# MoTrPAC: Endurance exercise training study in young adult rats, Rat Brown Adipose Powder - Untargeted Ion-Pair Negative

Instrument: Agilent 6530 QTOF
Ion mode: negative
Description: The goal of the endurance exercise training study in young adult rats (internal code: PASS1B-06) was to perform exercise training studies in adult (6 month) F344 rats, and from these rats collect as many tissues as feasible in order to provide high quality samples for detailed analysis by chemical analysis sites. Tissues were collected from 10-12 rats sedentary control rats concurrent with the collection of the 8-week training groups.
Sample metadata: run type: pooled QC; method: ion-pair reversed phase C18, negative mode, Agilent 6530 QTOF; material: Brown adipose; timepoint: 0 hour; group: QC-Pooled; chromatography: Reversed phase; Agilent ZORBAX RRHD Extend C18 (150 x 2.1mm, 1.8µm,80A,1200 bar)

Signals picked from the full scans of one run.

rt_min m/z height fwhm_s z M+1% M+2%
1.79 93.047 1.9e3 8 - - -
1.79 568.008 1.9e3 10 - - -
1.79 648.097 1.8e3 7 - - -
1.81 470.039 7.0e3 9 1 22 -
1.81 477.065 6.4e3 8 1 22 -
1.81 406.009 5.5e3 10 - - -
1.81 495.038 4.4e3 7 1 28 49
1.81 563.999 3.8e3 7 - - -
1.81 312.050 3.7e3 9 - - -
1.81 233.021 3.7e3 8 - - -
1.81 559.068 3.7e3 8 - - -
1.81 577.041 3.0e3 7 - - -
1.81 464.021 2.9e3 14 - - -
1.81 483.083 2.5e3 6 - - -
1.81 573.020 2.4e3 7 - - -
1.81 415.033 2.2e3 9 - - -
1.81 262.060 1.9e3 10 - - -
1.83 563.995 3.9e3 12 1 40 66
1.83 394.053 3.4e3 8 - - -
1.83 552.042 3.3e3 10 - - -
1.83 546.026 3.1e3 9 - - -
1.83 408.006 2.9e3 6 - - -
1.83 665.972 2.1e3 8 1 47 -
1.83 641.072 1.7e3 5 - - -
1.84 645.999 2.8e3 12 - - -
1.84 483.988 2.6e3 28 - - -
1.84 574.945 2.6e3 11 - - -
1.84 206.010 2.3e3 21 - - -
1.86 1038.935 2.8e3 33 1 40 -
1.86 61.989 2.8e3 30 - - -
1.86 512.025 2.1e3 13 - - -
1.86 1051.946 1.9e3 21 - - -
1.88 146.966 2.9e3 32 - - -
1.88 632.890 2.2e3 15 - - -
1.89 412.936 1.8e3 19 - - -
1.91 143.992 3.8e3 21 - - -
1.91 614.926 1.9e3 17 - - -
1.91 218.007 1.7e3 17 - - -
1.93 400.980 3.2e3 20 - - -
1.93 494.941 1.9e3 25 - - -
1.93 587.003 1.9e3 19 - - -
1.93 375.996 1.8e3 10 - - -
1.93 577.945 1.8e3 21 - - -
1.94 576.944 2.9e3 19 - - -
1.94 374.927 2.1e3 19 - - -
1.96 558.970 3.9e3 17 - - -
1.96 621.001 3.9e3 17 - - -
1.96 532.928 3.0e3 14 - - -
1.96 714.958 2.3e3 15 - - -
1.96 223.020 2.1e3 22 - - -
1.96 534.922 2.0e3 17 - - -
1.98 392.966 4.5e3 29 - - -
1.98 638.973 4.3e3 18 - - -
1.98 516.955 3.7e3 16 1 42 59
1.98 580.986 3.3e3 10 - - -
1.98 505.001 3.3e3 14 - - -
1.98 632.956 2.6e3 14 - - -
1.98 318.976 2.3e3 33 - - -
1.98 658.946 2.3e3 17 - - -
1.98 401.985 2.2e3 22 - - -
1.98 296.900 2.2e3 15 - - -
1.98 378.906 2.0e3 16 - - -
1.98 636.975 1.9e3 19 - - -
1.98 552.892 1.8e3 13 - - -
1.99 456.996 6.2e3 18 - - -
1.99 539.000 5.7e3 17 1 30 -
1.99 574.952 3.7e3 15 - - -
1.99 387.028 2.8e3 26 - - -
1.99 572.963 2.5e3 8 - - -
1.99 293.021 2.2e3 10 - - -
1.99 550.893 2.1e3 15 - - -
1.99 293.050 2.0e3 10 - - -
1.99 644.985 1.7e3 9 - - -
1.99 672.935 1.7e3 11 - - -
2.01 135.031 8.1e3 13 - - -
2.01 556.972 7.1e3 19 1 29 -
2.01 236.972 5.8e3 25 - - -
2.01 416.977 4.7e3 14 - - -
2.01 510.936 4.2e3 14 1 27 -
2.01 434.950 4.1e3 16 - - -
2.01 422.999 4.1e3 19 - - -
2.01 656.952 2.6e3 23 - - -
2.01 334.974 2.5e3 16 - - -
2.01 674.940 2.5e3 15 - - -
2.01 340.995 2.5e3 19 - - -
2.01 732.935 2.4e3 14 - - -
2.01 616.923 2.1e3 14 - - -
2.01 716.955 1.9e3 10 - - -
2.01 680.960 1.8e3 14 - - -
2.03 374.993 8.6e3 19 - - -
2.03 397.005 6.7e3 10 - - -
2.03 375.021 5.8e3 8 - - -
2.03 545.016 5.1e3 16 - - -
2.03 250.973 4.8e3 8 - - -
2.03 414.976 4.2e3 10 - - -
2.03 478.999 3.9e3 11 - - -
2.03 562.987 3.4e3 20 - - -
2.03 490.965 3.2e3 10 - - -
2.03 496.974 2.9e3 8 - - -
2.03 394.962 2.8e3 21 - - -
2.03 640.970 2.5e3 17 - - -
2.03 232.999 2.0e3 11 - - -
2.03 508.939 1.8e3 10 - - -
2.03 578.963 1.8e3 11 - - -
2.03 734.929 1.8e3 16 - - -
2.03 450.920 1.8e3 20 - - -
2.03 690.920 1.7e3 11 - - -
2.04 480.985 8.2e3 20 1 25 38
2.04 398.982 7.8e3 19 1 27 -
2.04 474.969 6.7e3 18 1 24 52
2.04 316.979 5.3e3 21 - - -
2.04 332.975 4.0e3 10 - - -
2.04 321.019 3.7e3 8 - - -
2.04 492.955 3.5e3 15 - - -
2.04 592.939 3.4e3 17 - - -
2.04 720.977 3.2e3 16 - - -
2.04 315.002 2.6e3 10 - - -
2.04 598.958 2.5e3 17 - - -
2.04 650.934 2.1e3 15 - - -
2.04 703.003 2.1e3 10 - - -
2.04 232.869 2.1e3 21 - - -
2.04 252.968 2.1e3 10 - - -
2.04 590.942 2.1e3 7 - - -
2.04 614.984 2.0e3 16 - - -
2.04 654.958 1.9e3 8 1 47 -
2.04 559.974 1.8e3 20 - - -
2.04 432.956 1.8e3 14 - - -
2.04 116.972 1.8e3 7 - - -
2.06 498.982 4.3e3 16 - - -
2.06 627.017 2.2e3 15 - - -
2.06 554.985 2.0e3 9 - - -
2.06 512.936 1.9e3 15 - - -
2.08 305.024 2.8e3 19 - - -
2.08 564.987 1.8e3 13 - - -
2.08 477.977 1.8e3 21 - - -
2.11 338.057 6.7e3 11 - - -
2.11 420.058 4.6e3 11 - - -
2.11 442.040 3.3e3 5 - - -
2.11 344.072 2.2e3 4 - - -
2.11 524.043 2.2e3 5 - - -
2.11 460.013 1.9e3 5 - - -
2.13 502.059 2.2e3 4 - - -
2.13 360.039 2.2e3 10 - - -
2.13 378.011 1.9e3 10 - - -
2.14 262.070 4.1e3 10 - - -
2.14 356.029 2.8e3 11 - - -
2.14 497.150 2.3e3 11 - - -
2.14 358.026 1.9e3 7 - - -
2.14 462.121 1.7e3 13 - - -
2.16 491.132 5.5e3 11 - - -
2.16 405.105 2.9e3 9 - - -
2.16 573.135 2.4e3 10 - - -
2.16 509.106 2.0e3 11 - - -
2.16 202.048 1.7e3 8 - - -
2.18 383.125 8.4e3 8 - - -
2.18 409.130 7.0e3 10 1 21 -
2.18 415.147 5.0e3 10 1 33 -
2.18 354.083 5.0e3 9 - - -
2.18 427.103 4.1e3 8 - - -
2.18 189.097 3.9e3 8 - - -
2.18 580.171 3.3e3 7 - - -
2.18 586.182 2.6e3 7 - - -
2.18 532.193 1.7e3 5 - - -
2.19 562.206 4.6e3 9 1 35 -
2.19 633.278 4.3e3 6 1 37 -
2.19 639.297 4.0e3 7 1 39 -
2.19 568.224 3.4e3 8 1 38 -
2.19 548.153 2.8e3 6 - - -
2.19 504.195 2.8e3 5 - - -
2.19 392.152 2.7e3 7 - - -
2.19 520.156 2.5e3 6 - - -
2.19 733.244 2.5e3 7 - - -
2.19 507.160 2.5e3 8 - - -
2.19 689.283 2.4e3 7 - - -
2.19 513.116 2.4e3 10 - - -
2.19 469.136 2.4e3 12 - - -
2.19 398.061 2.3e3 11 - - -
2.19 783.226 2.2e3 7 - - -
2.19 473.060 2.1e3 12 - - -
2.19 361.142 2.0e3 6 - - -
2.19 449.082 2.0e3 7 - - -
2.19 342.174 1.9e3 5 - - -
2.19 684.265 1.8e3 6 - - -
2.19 551.141 1.8e3 6 - - -
2.19 399.099 1.8e3 7 - - -
2.19 739.264 1.8e3 6 - - -
2.21 480.202 8.2e3 7 1 29 -
2.21 304.102 6.7e3 10 - - -
2.21 498.175 5.0e3 7 - - -
2.21 339.163 3.6e3 8 - - -
2.21 448.195 3.6e3 7 - - -
2.21 457.180 3.0e3 11 - - -
2.21 492.240 2.9e3 6 - - -
2.21 451.165 2.7e3 8 - - -
2.21 500.171 2.6e3 6 - - -
2.21 715.281 2.6e3 6 - - -
2.21 250.952 2.5e3 11 - - -
2.21 601.270 2.4e3 6 - - -
2.21 551.137 2.2e3 9 - - -
2.21 651.250 2.2e3 6 - - -
2.21 519.120 2.1e3 6 - - -
2.21 644.208 1.8e3 8 - - -
2.21 622.212 1.7e3 4 - - -
2.23 325.041 6.1e3 9 - - -
2.23 380.090 2.4e3 11 - - -
2.23 310.122 1.9e3 7 - - -
2.23 467.045 1.9e3 26 - - -
2.23 662.179 1.9e3 7 - - -
2.23 620.122 1.8e3 13 - - -
2.23 770.184 1.7e3 5 - - -
2.24 533.169 2.5e3 8 - - -
2.26 236.003 3.4e3 15 - - -
2.26 386.107 2.3e3 8 - - -
2.26 326.988 2.0e3 15 - - -
2.26 424.139 1.9e3 12 - - -
2.26 548.037 1.8e3 14 - - -
2.28 630.041 2.4e3 5 - - -
2.28 710.048 2.3e3 4 - - -
2.28 540.105 1.9e3 13 - - -
2.28 385.945 1.9e3 13 - - -
2.29 458.102 3.8e3 28 - - -
2.29 474.968 3.6e3 6 - - -
2.29 556.973 3.4e3 5 - - -
2.29 400.978 2.5e3 7 - - -
2.29 610.074 2.4e3 9 - - -
2.29 634.061 2.3e3 21 - - -
2.29 616.090 2.1e3 13 - - -
2.29 554.058 2.0e3 8 - - -
2.31 452.082 8.0e3 11 1 22 -
2.31 470.056 6.5e3 25 - - -
2.31 552.059 4.2e3 12 - - -
2.31 143.991 2.8e3 4 - - -
2.31 615.008 2.1e3 5 - - -
2.31 539.012 2.0e3 14 - - -
2.31 781.120 2.0e3 7 - - -
2.33 523.156 8.4e3 17 1 28 -
2.33 376.098 5.7e3 25 - - -
2.33 529.176 5.4e3 17 - - -
2.33 605.159 4.8e3 20 - - -
2.33 623.133 4.6e3 21 1 36 -
2.33 617.113 3.8e3 21 - - -
2.33 472.053 3.3e3 14 - - -
2.33 390.049 3.3e3 24 - - -
2.33 517.139 3.2e3 13 - - -
2.33 701.106 2.3e3 14 - - -
2.33 519.038 1.7e3 12 - - -
2.34 294.095 6.8e3 14 - - -
2.34 676.233 4.9e3 11 - - -
2.34 694.206 4.5e3 11 - - -
2.34 599.141 3.1e3 22 - - -
2.34 505.086 3.0e3 13 - - -
2.34 670.215 2.7e3 11 - - -
2.34 752.216 2.4e3 13 1 50 -
2.34 631.218 2.0e3 10 - - -
2.36 541.129 7.0e3 13 - - -
2.36 371.188 4.5e3 9 - - -
2.36 277.084 3.8e3 10 - - -
2.36 606.182 3.7e3 12 - - -
2.36 246.028 3.4e3 22 - - -
2.36 753.328 3.2e3 10 - - -
2.36 453.194 3.1e3 11 - - -
2.36 771.300 3.0e3 8 - - -
2.36 776.212 2.5e3 11 - - -
2.36 847.284 2.5e3 8 1 56 -
2.36 435.240 2.4e3 5 - - -
2.36 758.236 2.2e3 11 - - -
2.36 696.204 2.2e3 10 - - -
2.36 299.138 2.1e3 7 - - -
2.36 303.943 1.9e3 22 - - -
2.36 537.108 1.9e3 13 - - -
2.38 736.376 8.3e3 7 1 35 -
2.38 454.216 7.9e3 7 - - -
2.38 306.051 7.7e3 18 - - -
2.38 215.065 7.6e3 9 - - -
2.38 612.202 7.3e3 9 1 39 41
2.38 754.348 7.0e3 6 1 45 40
2.38 136.108 7.0e3 7 - - -
2.38 270.005 5.6e3 13 - - -
2.38 561.170 5.3e3 8 1 28 63
2.38 576.160 5.2e3 9 1 30 -
2.38 383.142 4.9e3 8 - - -
2.38 760.369 4.8e3 6 - - -
2.38 688.187 4.3e3 12 1 39 61
2.38 836.352 3.9e3 7 1 45 54
2.38 435.038 3.8e3 7 - - -
2.38 310.151 3.8e3 7 - - -
2.38 689.295 3.8e3 7 - - -
2.38 618.222 3.8e3 10 1 43 48
2.38 889.455 3.5e3 6 - - -
2.38 748.415 3.4e3 7 - - -
2.38 606.278 3.2e3 5 - - -
2.38 594.135 3.1e3 7 1 59 65
2.38 200.057 3.0e3 9 - - -
2.38 677.253 2.9e3 7 - - -
2.38 723.223 2.8e3 8 1 51 -
2.38 288.180 2.7e3 7 - - -
2.38 558.164 2.7e3 7 - - -
2.38 747.208 2.6e3 7 - - -
2.38 762.364 2.5e3 5 - - -
2.38 830.332 2.5e3 6 - - -
2.38 682.255 2.5e3 13 - - -
2.38 691.293 2.4e3 5 - - -
2.38 451.204 2.4e3 5 - - -
2.38 592.128 2.3e3 8 - - -
2.38 402.159 2.3e3 11 - - -
2.38 368.077 2.3e3 13 - - -
2.38 445.192 2.3e3 5 - - -
2.38 912.336 2.3e3 7 - - -
2.38 317.102 2.2e3 12 - - -
2.38 456.124 2.1e3 7 - - -
2.38 918.355 2.1e3 8 - - -
2.38 901.488 2.1e3 4 - - -
2.38 700.228 2.0e3 9 - - -
2.38 379.173 2.0e3 5 - - -
2.38 608.180 2.0e3 7 - - -
2.38 441.258 1.9e3 8 - - -
2.38 534.208 1.9e3 9 - - -
2.38 610.200 1.9e3 10 - - -
2.38 432.073 1.8e3 12 - - -
2.38 759.355 1.8e3 6 - - -
2.38 582.177 1.8e3 16 - - -
2.38 564.016 1.8e3 12 - - -
2.38 844.370 1.8e3 4 - - -
2.38 752.342 1.7e3 5 - - -
2.38 362.000 1.7e3 14 - - -
2.38 1047.344 1.7e3 4 - - -
2.38 977.471 1.7e3 5 - - -
2.39 671.322 8.6e3 8 1 31 -
2.39 99.926 8.3e3 15 - - -
2.39 132.924 8.2e3 13 - - -
2.39 595.338 7.8e3 7 1 23 -
2.39 683.276 7.6e3 8 1 34 41
2.39 417.065 7.5e3 9 - - -
2.39 423.083 7.0e3 10 1 28 -
2.39 536.219 6.3e3 9 1 33 41
2.39 570.142 5.9e3 9 1 36 -
2.39 588.114 5.6e3 9 1 56 60
2.39 114.934 5.6e3 15 - - -
2.39 818.380 4.5e3 7 1 31 -
2.39 765.279 4.5e3 9 1 43 51
2.39 524.265 4.4e3 9 - - -
2.39 824.400 4.3e3 7 - - -
2.39 100.934 4.2e3 14 - - -
2.39 465.146 4.1e3 12 - - -
2.39 741.193 4.0e3 7 1 36 50
2.39 747.306 3.9e3 9 - - -
2.39 456.212 3.7e3 7 - - -
2.39 588.212 3.6e3 10 - - -
2.39 913.445 3.4e3 5 - - -
2.39 907.425 3.4e3 5 1 57 -
2.39 895.474 3.4e3 5 - - -
2.39 696.274 3.3e3 8 - - -
2.39 759.261 3.2e3 5 - - -
2.39 714.245 3.2e3 7 - - -
2.39 452.209 3.2e3 5 - - -
2.39 748.324 3.1e3 6 - - -
2.39 677.341 3.0e3 7 - - -
2.39 613.312 2.8e3 6 - - -
2.39 218.111 2.8e3 15 - - -
2.39 659.286 2.8e3 7 - - -
2.39 567.189 2.7e3 8 - - -
2.39 901.406 2.4e3 4 - - -
2.39 842.372 2.3e3 7 - - -
2.39 534.214 2.2e3 9 - - -
2.39 841.262 2.2e3 8 - - -
2.39 729.238 2.1e3 8 1 71 -
2.39 601.356 2.1e3 5 - - -
2.39 599.263 2.1e3 6 - - -
2.39 441.056 2.0e3 8 - - -
2.39 812.361 2.0e3 6 - - -
2.39 555.234 2.0e3 9 - - -
2.39 894.270 1.9e3 6 - - -
2.39 1060.502 1.9e3 4 - - -
2.39 487.090 1.8e3 7 - - -
2.39 528.199 1.8e3 6 - - -
2.39 609.196 1.8e3 7 - - -
2.39 900.286 1.8e3 5 - - -
2.39 758.359 1.8e3 5 - - -
2.39 380.129 1.8e3 7 - - -
2.39 989.426 1.7e3 4 - - -
2.39 635.086 1.7e3 14 - - -
2.39 687.291 1.7e3 6 - - -
2.41 600.250 6.4e3 10 - - -
2.41 549.215 5.0e3 8 - - -
2.41 543.125 3.3e3 13 - - -
2.41 110.025 3.2e3 10 - - -
2.41 643.172 2.3e3 10 - - -
2.41 188.046 2.3e3 8 - - -
2.41 720.265 2.2e3 6 - - -
2.41 543.199 1.9e3 9 - - -
2.41 859.240 1.8e3 4 - - -
2.41 670.116 1.8e3 19 - - -
2.43 535.109 3.9e3 18 - - -
2.43 118.928 3.6e3 15 - - -
2.43 430.078 3.4e3 13 - - -
2.43 625.200 3.2e3 11 - - -
2.43 547.149 2.4e3 21 - - -
2.43 131.945 2.3e3 15 - - -
2.43 652.146 2.2e3 8 - - -
2.43 637.083 2.1e3 11 - - -
